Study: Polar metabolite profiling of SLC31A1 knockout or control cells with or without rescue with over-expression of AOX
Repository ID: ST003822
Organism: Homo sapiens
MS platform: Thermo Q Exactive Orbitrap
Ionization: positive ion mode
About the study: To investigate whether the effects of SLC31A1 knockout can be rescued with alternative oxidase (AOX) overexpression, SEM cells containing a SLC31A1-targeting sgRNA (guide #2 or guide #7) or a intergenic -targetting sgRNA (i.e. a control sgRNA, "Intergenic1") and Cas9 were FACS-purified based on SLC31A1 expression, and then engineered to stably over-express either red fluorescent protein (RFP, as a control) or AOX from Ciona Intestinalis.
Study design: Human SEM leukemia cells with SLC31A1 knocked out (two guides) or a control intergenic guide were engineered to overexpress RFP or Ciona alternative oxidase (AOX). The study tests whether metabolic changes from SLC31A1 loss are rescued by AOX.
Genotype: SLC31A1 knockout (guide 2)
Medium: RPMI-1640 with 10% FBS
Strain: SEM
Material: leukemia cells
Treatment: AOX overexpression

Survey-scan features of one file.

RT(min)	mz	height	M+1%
8.65	462.091	6.8e4	-
8.65	144.138	6.7e4	-
8.67	259.107	3.0e5	-
8.67	98.984	1.7e5	-
8.67	86.096	1.3e5	-
8.67	368.117	8.7e4	-
8.69	442.128	2.7e5	-
8.69	480.115	2.4e5	-
8.69	315.069	2.1e5	-
8.69	367.037	2.1e5	-
8.69	233.065	2.0e5	-
8.69	424.107	1.5e5	-
8.69	351.072	1.5e5	-
8.69	431.078	1.4e5	-
8.69	438.094	1.3e5	-
8.69	372.057	1.2e5	-
8.69	389.028	1.2e5	-
8.69	230.079	1.1e5	-
8.69	361.074	9.4e4	-
8.69	297.057	8.8e4	-
8.69	213.160	8.3e4	-
8.69	505.118	8.0e4	-
8.69	188.103	7.2e4	-
8.69	84.064	7.1e4	-
8.69	119.045	7.1e4	-
8.69	180.087	7.0e4	-
8.72	275.076	3.7e5	-
8.72	148.004	3.4e5	-
8.72	405.099	2.5e5	-
8.72	333.064	2.3e5	-
8.72	285.058	1.9e5	-
8.72	332.097	1.8e5	-
8.72	338.085	1.6e5	-
8.72	279.070	1.6e5	-
8.72	367.101	1.5e5	-
8.72	232.101	1.2e5	-
8.72	273.018	1.2e5	-
8.72	350.107	1.2e5	-
8.72	447.111	1.1e5	-
8.72	290.086	1.0e5	-
8.72	344.096	9.6e4	-
8.72	633.064	8.5e4	-
8.72	736.096	8.1e4	-
8.72	305.049	6.5e4	-
8.74	501.066	2.0e5	-
8.74	289.053	2.0e5	-
8.74	267.118	1.9e5	-
8.74	773.069	1.9e5	-
8.74	307.065	1.9e5	-
8.74	362.107	1.8e5	-
8.74	426.123	1.8e5	-
8.74	284.097	1.6e5	-
8.74	398.031	1.6e5	-
8.74	377.118	1.6e5	-
8.74	143.049	1.4e5	-
8.74	208.045	1.4e5	-
8.74	303.069	1.4e5	-
8.74	127.021	1.3e5	-
8.74	242.066	1.2e5	-
8.74	253.033	1.0e5	-
8.74	211.071	9.5e4	-
8.74	246.108	8.8e4	-
8.74	173.044	8.0e4	-
8.74	207.061	7.6e4	-
8.74	638.133	6.2e4	-
8.77	261.060	2.7e5	-
8.77	260.076	2.6e5	-
8.77	249.060	2.4e5	-
8.77	400.143	2.3e5	-
8.77	523.048	1.8e5	-
8.77	611.081	1.8e5	-
8.77	333.106	1.8e5	-
8.77	128.034	1.6e5	-
8.77	318.092	1.4e5	-
8.77	333.102	1.4e5	-
8.77	201.051	1.4e5	-
8.77	405.207	1.3e5	-
8.77	243.050	1.2e5	-
8.77	352.015	1.0e5	-
8.77	562.103	9.1e4	-
8.77	269.106	6.1e4	-
8.79	95.013	3.7e5	-
8.79	312.092	2.3e5	-
8.79	156.029	2.0e5	-
8.79	335.015	1.5e5	-
8.79	108.011	1.3e5	-
8.79	485.073	1.1e5	-
8.79	329.145	9.9e4	-
8.79	257.066	7.3e4	-
8.79	187.071	6.7e4	-
8.82	324.091	2.9e5	-
8.82	374.129	2.2e5	-
8.82	380.117	1.9e5	-
8.82	306.081	1.9e5	-
8.82	314.107	1.7e5	-
8.82	170.045	1.1e5	-
8.82	450.104	9.0e4	-
8.82	366.065	8.5e4	-
8.82	359.058	8.1e4	-
8.82	101.017	7.7e4	-
8.82	214.032	7.3e4	-
8.84	237.006	2.6e5	-
8.84	146.045	1.5e5	-
8.84	205.082	1.5e5	-
8.84	282.081	1.2e5	-
8.84	584.067	1.1e5	-
8.84	486.144	1.0e5	-
8.84	310.039	1.0e5	-
8.84	158.045	9.8e4	-
8.84	171.055	9.1e4	-
8.84	202.035	8.9e4	-
8.84	491.100	8.7e4	-
8.84	320.097	7.1e4	-
8.84	237.108	6.8e4	-
8.84	141.999	6.6e4	-
8.87	399.011	3.4e5	-
8.87	394.077	3.1e5	-
8.87	274.092	2.2e5	-
8.87	255.017	2.0e5	-
8.87	248.035	1.8e5	-
8.87	398.127	1.4e5	-
8.87	112.023	1.3e5	-
8.87	460.053	1.3e5	-
8.87	442.118	1.3e5	-
8.87	159.029	1.3e5	-
8.87	113.023	1.2e5	-
8.87	370.096	9.8e4	-
8.87	395.026	9.5e4	-
8.87	351.055	9.4e4	-
8.87	508.053	8.5e4	-
8.87	421.334	7.8e4	-
8.87	233.113	7.4e4	-
8.89	347.095	2.5e5	-
8.89	276.998	2.1e5	-
8.89	270.054	1.6e5	-
8.89	92.016	1.4e5	-
8.89	97.027	1.4e5	-
8.89	246.061	1.4e5	-
8.89	281.105	1.4e5	-
8.89	430.063	1.4e5	-
8.89	337.086	1.3e5	-
8.89	87.016	9.2e4	-
8.89	551.074	9.0e4	-
8.89	376.066	7.5e4	-
8.89	274.056	6.5e4	-
8.92	416.067	3.2e5	-
8.92	72.081	3.0e5	-
8.92	218.066	2.8e5	-
8.92	435.018	1.8e5	-
8.92	258.054	1.5e5	-
8.92	146.980	1.4e5	-
8.92	531.092	1.2e5	-
8.92	458.085	1.1e5	-
8.92	295.102	1.0e5	-
8.92	460.076	9.9e4	-
8.92	389.069	9.8e4	-
8.92	567.051	9.4e4	-
8.92	375.051	9.2e4	-
8.92	378.101	8.5e4	-
8.92	311.050	8.3e4	-
8.92	387.102	8.1e4	-
8.94	375.039	3.5e5	26
8.94	370.051	1.8e5	-
8.94	273.072	1.8e5	-
8.94	373.036	1.7e5	-
8.94	130.058	1.4e5	-
8.94	390.102	1.3e5	-
8.94	380.087	1.2e5	-
8.94	393.081	1.0e5	-
8.94	351.042	9.3e4	-
8.94	381.101	8.6e4	-
8.94	413.037	8.3e4	-
8.94	365.081	8.3e4	-
8.94	743.085	7.9e4	-
8.94	73.789	7.3e4	-
8.97	428.138	3.2e5	-
8.97	347.059	2.9e5	-
8.97	408.112	1.8e5	-
8.97	693.130	1.4e5	-
8.97	449.089	1.3e5	-
8.97	398.016	1.2e5	-
8.97	178.123	1.1e5	-
8.97	161.165	8.6e4	-
8.97	385.073	8.0e4	-
8.99	339.069	2.8e5	-
8.99	414.123	1.7e5	-
8.99	85.052	1.6e5	-
8.99	403.083	1.6e5	-
8.99	225.039	1.2e5	-
8.99	446.085	1.2e5	-
8.99	412.088	8.7e4	-
8.99	394.144	7.7e4	-
8.99	120.068	7.3e4	-
8.99	167.154	7.2e4	-
8.99	173.092	6.1e4	-
9.02	73.790	2.3e5	-
9.02	391.017	1.5e5	-
9.02	381.112	1.3e5	-
9.02	417.067	1.0e5	-
9.02	232.101	8.8e4	-
9.02	95.060	8.6e4	-
9.02	323.060	8.3e4	-
9.02	377.027	7.2e4	-
9.04	848.125	2.2e5	-
9.04	181.097	2.2e5	-
9.04	327.070	1.5e5	-
9.04	434.096	1.3e5	-
9.04	409.096	1.2e5	-
9.04	329.047	1.2e5	-
9.04	686.091	1.1e5	-
9.04	431.057	1.0e5	-
9.04	200.068	9.9e4	-
9.06	492.114	1.8e5	-
9.06	415.097	1.4e5	-
9.06	363.113	1.1e5	-
9.06	343.104	9.8e4	-
9.06	309.092	9.7e4	-
9.06	124.063	9.7e4	-
9.06	271.043	9.4e4	-
9.06	219.047	8.9e4	-
9.06	309.226	8.8e4	-
9.06	244.165	7.1e4	-
9.06	451.106	6.2e4	-
9.09	157.061	3.5e5	-
9.09	74.023	3.3e5	-
9.09	134.058	2.8e5	-
9.09	133.056	2.6e5	-
9.09	133.057	2.4e5	-
9.09	543.167	1.8e5	-
9.09	231.061	1.5e5	-
9.09	321.079	1.5e5	-
9.09	569.143	1.4e5	-
9.09	301.113	1.3e5	-
9.09	227.066	1.3e5	-
9.09	457.129	1.2e5	-
9.09	133.020	9.2e4	-
9.09	251.112	8.4e4	-
9.09	315.080	8.1e4	-
9.09	343.113	7.7e4	-
9.11	111.055	2.1e5	-
9.11	254.087	1.5e5	-
9.11	365.105	1.4e5	-
9.11	405.112	1.1e5	-
9.11	320.107	9.9e4	-
9.11	235.634	8.3e4	-
9.14	188.055	3.3e5	-
9.14	346.063	2.5e5	-
9.14	195.076	1.8e5	-
9.14	304.065	1.6e5	-
9.14	155.045	1.5e5	-
9.14	253.092	1.3e5	-
9.14	317.047	1.2e5	-
9.14	234.061	1.1e5	-
9.14	323.144	9.6e4	-
9.14	395.128	8.8e4	-
9.14	304.113	7.1e4	-
9.14	72.044	6.7e4	-
9.14	115.050	6.2e4	-
9.16	172.060	3.0e5	-
9.16	281.061	2.3e5	-
9.16	345.042	1.6e5	-
9.16	127.039	1.4e5	-
9.16	216.050	1.1e5	-
9.16	176.055	9.8e4	-
9.16	259.042	9.0e4	-
9.16	212.054	8.2e4	-
9.16	217.082	8.1e4	-
9.16	318.080	7.3e4	-
9.16	486.144	7.2e4	-
9.19	290.098	3.7e5	-
9.19	340.086	3.5e5	-
9.19	339.102	3.1e5	-
9.19	238.092	2.7e5	-
9.19	363.052	2.7e5	-
9.19	410.128	2.6e5	-
9.19	164.055	2.3e5	-
9.19	407.080	1.9e5	-
9.19	200.055	1.8e5	-
9.19	267.097	1.4e5	-
9.19	389.070	1.3e5	-
9.19	382.133	1.1e5	-
9.19	410.072	9.5e4	-
9.19	285.071	9.0e4	-
9.19	126.055	8.8e4	-
9.19	133.076	8.0e4	-
9.19	450.104	6.6e4	-
9.19	143.082	5.7e4	-
9.19	462.091	5.2e4	-
9.21	291.068	3.7e5	-
9.21	364.123	3.0e5	-
9.21	316.063	2.7e5	-
9.21	144.066	2.3e5	-
9.21	264.071	2.1e5	-
9.21	133.069	1.7e5	-
9.21	305.086	1.5e5	-
9.21	473.118	1.1e5	-
9.21	308.097	1.0e5	-
9.21	421.107	1.0e5	-
9.21	333.106	1.0e5	-
9.21	449.068	9.7e4	-
9.21	429.060	9.6e4	-
9.21	96.044	9.2e4	-
9.21	447.111	7.8e4	-
9.21	311.108	7.4e4	-
9.21	128.071	6.3e4	-
9.21	346.112	6.2e4	-
9.21	386.128	6.0e4	-
9.21	468.133	5.9e4	-
9.24	323.107	3.2e5	-
9.24	180.087	2.8e5	-
9.24	196.060	1.5e5	-
9.24	190.082	8.6e4	-
9.24	361.075	7.2e4	-
9.24	155.034	6.4e4	-
9.26	361.182	3.6e5	-
9.26	358.097	7.5e4	-
9.26	279.058	7.1e4	-
9.26	431.092	6.7e4	-
9.26	139.050	6.2e4	-
9.26	263.123	6.0e4	-
9.29	369.052	2.5e5	-
9.29	253.104	1.2e5	-
9.29	365.069	1.1e5	-
9.29	461.357	7.1e4	-
9.29	512.160	6.1e4	-
9.29	343.073	4.6e4	-
9.31	88.112	2.2e5	-
9.31	101.060	1.9e5	-
9.31	554.131	1.4e5	-
9.31	232.093	9.9e4	-
9.31	227.114	9.5e4	-
9.31	100.076	8.1e4	-
9.31	470.112	8.0e4	-
9.31	484.129	4.9e4	-
9.34	265.111	3.0e5	-
9.34	537.042	2.5e5	-
9.34	494.149	1.8e5	-
9.34	412.040	1.2e5	-
9.34	89.055	1.2e5	-
9.34	528.156	1.1e5	-
9.34	144.138	9.1e4	-
9.34	107.065	8.7e4	-
9.34	189.087	7.6e4	-
9.34	530.171	7.2e4	-
9.34	205.191	6.9e4	-
9.34	175.071	6.5e4	-
9.34	130.060	6.3e4	-
9.34	332.077	6.2e4	-
9.34	79.043	5.1e4	-
9.36	85.028	2.1e5	-
9.36	130.090	2.1e5	-
9.36	295.112	2.0e5	-
9.36	153.071	1.5e5	-
9.36	602.155	1.3e5	-
9.36	507.113	1.3e5	-
9.36	556.148	1.3e5	-
9.36	399.249	1.3e5	-
9.36	130.058	1.3e5	-
9.36	230.140	1.2e5	-
9.36	177.090	1.1e5	-
9.36	226.038	1.1e5	-
9.36	80.049	9.4e4	-
9.36	512.124	8.2e4	-
9.36	359.058	8.0e4	-
9.36	510.144	7.4e4	-
9.36	161.165	7.2e4	-
9.36	384.113	6.9e4	-
9.36	228.232	5.9e4	-
9.36	75.055	5.0e4	-
9.39	144.077	1.2e5	-
9.39	470.149	1.1e5	-
9.39	371.040	8.7e4	-
9.39	412.107	7.5e4	-
9.39	75.031	7.2e4	-
9.39	163.079	6.9e4	-
9.41	475.047	2.1e5	-
9.41	238.045	1.8e5	-
9.41	317.082	1.6e5	-
9.41	436.107	1.5e5	-
9.41	146.165	1.4e5	-
9.41	85.052	1.3e5	-
9.41	541.160	1.1e5	-
9.41	227.103	1.0e5	-
9.41	132.056	1.0e5	-
9.41	418.096	5.8e4	-
9.44	115.123	9.2e4	-
9.44	150.076	8.0e4	-
9.44	192.024	7.1e4	-
9.44	542.135	6.6e4	-
9.44	313.143	5.8e4	-
9.46	399.128	2.5e5	-
9.46	90.091	2.2e5	-
9.46	420.318	1.2e5	-
9.46	446.067	9.8e4	-
9.48	80.973	1.8e5	-
9.48	538.136	1.2e5	-
9.51	222.029	3.7e5	-
9.51	420.084	3.5e5	-
9.51	389.120	3.4e5	-
9.51	188.091	1.2e5	-
